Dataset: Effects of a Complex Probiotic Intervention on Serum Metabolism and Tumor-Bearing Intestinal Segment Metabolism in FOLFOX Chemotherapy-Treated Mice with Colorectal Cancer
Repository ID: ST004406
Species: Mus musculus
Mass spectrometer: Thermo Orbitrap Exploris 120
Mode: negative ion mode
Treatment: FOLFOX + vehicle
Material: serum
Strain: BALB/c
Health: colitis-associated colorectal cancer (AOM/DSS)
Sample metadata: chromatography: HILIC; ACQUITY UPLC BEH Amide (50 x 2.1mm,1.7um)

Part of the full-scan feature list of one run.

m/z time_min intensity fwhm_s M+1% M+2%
967.467 4.62 4.5e4 5 - -
1088.278 4.62 2.5e4 5 103 -
968.136 4.62 2.3e4 5 - -
1088.526 4.63 3.9e4 19 - -
883.374 4.63 3.6e4 2 - -
242.079 4.63 3.2e4 8 - -
967.357 4.63 3.1e4 4 - -
381.008 4.63 3.0e4 32 - -
176.044 4.63 2.3e4 23 - -
967.800 4.66 5.7e4 8 - -
274.140 4.66 5.3e4 12 - -
274.989 4.66 3.7e4 23 - -
967.687 4.67 5.5e4 13 - -
967.911 4.67 4.6e4 5 - -
967.577 4.69 5.7e4 8 - -
549.164 4.69 2.6e4 4 - -
824.250 4.70 8.3e4 4 88 -
1088.775 4.71 4.6e4 16 - -
1088.401 4.71 3.2e4 15 - -
870.619 4.71 2.3e4 7 - -
447.061 4.71 2.3e4 11 - -
340.930 4.72 1.6e5 19 17 -
425.079 4.72 1.5e5 15 13 -
96.969 4.72 1.1e5 7 - -
368.058 4.72 3.8e4 18 - -
611.143 4.74 6.8e4 14 25 -
205.035 4.74 6.7e4 20 - -
960.967 4.74 3.9e4 5 116 -
1089.026 4.74 3.5e4 18 - -
236.064 4.74 3.0e4 28 - -
116.928 4.75 1.5e5 5 - -
870.820 4.75 3.6e4 7 - -
223.019 4.75 2.4e4 40 - -
141.016 4.76 8.1e5 9 - -
1088.899 4.76 5.1e4 9 - -
118.998 4.76 4.1e4 19 - -
270.002 4.78 3.9e4 38 - -
305.068 4.78 2.4e4 11 - -
154.062 4.79 3.4e5 43 8 -
111.008 4.79 2.9e5 7 6 -
